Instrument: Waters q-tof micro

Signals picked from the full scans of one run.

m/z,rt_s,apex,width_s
1026.787,397,3.0e3,3
708.510,397,2.5e3,10
634.651,397,1.9e3,3
1078.818,397,2.9e3,2
689.553,397,2.2e3,3
648.558,397,1.5e3,2
607.570,398,1.6e3,1
868.675,398,5.6e3,3
663.532,398,3.8e3,2
936.669,399,1.8e3,2
869.685,399,3.0e3,2
664.654,399,1.6e3,3
950.756,399,4.7e3,4
1052.804,399,9.0e3,2
686.643,399,1.9e3,2
635.649,399,1.3e3,2
690.570,400,1.4e3,4
832.696,400,6.2e3,2
758.577,400,4.5e3,6
1004.788,400,3.8e3,2
705.544,400,2.9e3,3
833.594,400,1.4e3,2
741.601,401,6.0e3,6
998.750,401,1.6e3,4
757.574,401,9.1e3,6
716.587,401,3.4e3,2
710.632,401,1.1e4,3
736.645,401,8.7e3,6
715.586,401,7.0e3,2
684.613,401,3.2e3,4
777.670,401,2.0e3,4
751.656,401,1.8e3,3
731.560,401,8.9e3,3
764.673,401,2.3e3,7
739.671,401,1.5e3,2
738.655,402,3.2e3,3
1024.772,402,2.0e3,3
689.561,402,2.0e3,3
742.603,402,2.5e3,2
865.729,402,1.4e3,1
899.729,402,4.3e3,3
638.644,402,3.4e3,2
856.680,402,2.7e3,3
658.649,402,4.8e3,3
676.661,402,4.4e3,2
734.714,402,2.1e3,2
878.819,402,1.9e3,3
698.641,403,7.4e3,2
714.615,403,4.0e3,2
660.631,403,2.6e3,3
865.712,403,1.8e3,3
767.618,403,2.9e3,3
1078.821,403,2.7e3,3
768.611,403,1.8e3,3
783.588,404,3.7e3,3
715.587,404,2.7e3,2
950.760,404,1.9e3,2
762.657,404,4.3e3,5
765.669,405,1.4e3,3
1025.778,405,1.4e3,3
550.593,405,2.5e3,2
852.646,405,2.3e3,3
1050.784,405,1.8e3,3
1005.792,405,1.6e3,3
723.727,405,1.3e3,1
694.681,406,6.7e3,2
740.615,406,1.3e3,2
912.743,406,3.5e3,3
924.743,406,2.9e3,2
658.648,406,2.1e3,3
857.671,406,1.4e3,3
1000.774,407,2.8e3,2
841.743,407,1.3e3,2
862.711,408,2.3e3,2
850.706,408,1.5e3,2
862.719,408,2.6e3,3
871.635,408,2.3e3,2
840.721,408,2.1e3,3
855.660,408,2.0e3,2
763.663,408,1.4e3,4
812.694,408,1.3e3,2
851.708,408,1.5e3,1
1055.805,408,1.3e3,3
1055.823,408,2.3e3,2
859.617,408,2.1e3,3
809.605,408,1.9e3,3
856.678,408,1.6e3,2
812.669,408,1.6e3,2
186.222,408,1.5e3,8
817.632,408,1.5e3,3
833.606,409,2.4e3,3
871.640,409,1.5e3,1
1054.819,409,3.3e3,3
1078.818,409,2.3e3,3
722.509,409,1.5e3,2
860.711,410,6.4e3,2
886.726,410,6.2e3,3
812.678,410,2.1e3,2
858.731,410,2.9e3,6
888.747,410,1.4e3,2
974.757,410,1.9e3,3
678.677,411,5.5e3,2
729.671,411,2.5e3,3
712.650,411,1.6e3,1
790.558,411,2.3e3,5
723.566,411,1.8e3,2
1016.816,411,1.6e3,1
771.574,411,5.8e3,2
699.056,411,3.8e3,1
664.459,411,3.4e3,3
754.692,411,6.6e3,3
742.662,411,1.7e3,3
814.683,411,1.6e3,2
1016.802,412,1.7e3,1
750.662,412,2.0e3,5
950.755,412,3.0e3,3
814.692,412,2.6e3,2
632.640,412,1.4e3,1
1080.831,413,2.3e3,2
724.651,413,2.0e3,3
832.717,414,5.4e3,3
921.313,414,3.3e3,3
920.314,414,3.2e3,3
721.497,414,2.3e3,5
664.452,414,2.0e3,1
859.736,414,1.4e3,4
690.616,414,8.8e3,2
710.714,414,7.5e3,3
788.673,414,5.6e3,6
905.668,414,2.6e3,3
1002.786,414,2.4e3,4
887.691,414,5.9e3,3
696.694,414,2.3e3,3
901.648,415,3.4e3,2
909.743,415,1.7e3,2
197.080,415,1.4e3,3
976.774,415,6.2e3,2
885.677,415,2.9e3,3
1029.803,415,2.2e3,3
922.751,416,1.9e3,3
1028.804,416,2.3e3,4
949.744,417,2.0e3,3
686.646,417,4.4e3,2
1055.827,417,2.8e3,3
835.623,417,5.0e3,3
814.692,417,4.0e3,3
646.647,417,3.8e3,2
948.741,417,3.1e3,4
819.662,417,2.4e3,2
664.660,417,2.3e3,2
855.716,417,1.7e3,2
722.709,417,1.7e3,3
717.579,417,1.6e3,3
1029.814,417,1.5e3,1
686.640,417,3.7e3,3
701.604,417,2.0e3,3
1054.822,418,4.4e3,3
702.613,418,3.2e3,3
816.708,418,1.8e3,3
952.774,418,9.9e3,5
819.650,418,2.4e3,3
743.596,418,2.2e3,3
727.619,418,2.0e3,2
696.649,418,1.7e3,2
718.581,418,1.3e3,3
793.629,418,3.3e3,3
722.509,418,1.7e3,6
675.584,418,1.4e3,1
652.655,419,2.1e3,3
1080.838,419,2.4e3,3
887.698,419,1.5e3,2
950.758,419,4.5e3,3
809.606,419,3.8e3,3
951.756,419,2.1e3,2
726.659,419,1.4e3,3
1000.774,419,1.5e3,4
633.580,419,1.4e3,2
721.505,420,3.0e3,4
367.335,420,2.0e3,1
932.790,420,1.4e3,2
922.729,420,7.0e3,3
896.709,420,6.7e3,2
793.657,420,1.4e3,1
912.680,420,1.4e3,2
913.686,420,1.3e3,1
964.693,420,1.9e3,2
1026.781,421,2.9e3,3
675.589,421,1.6e3,2
1026.792,421,3.0e3,3
1052.802,421,2.4e3,3
922.746,422,1.9e3,2
849.692,422,2.1e3,1
745.630,422,1.5e3,1
792.704,422,4.5e3,5
734.582,422,2.7e3,2
708.509,422,2.3e3,22
769.633,423,1.1e4,5
848.692,423,3.5e3,3
712.646,423,9.8e3,4
805.703,423,4.8e3,5
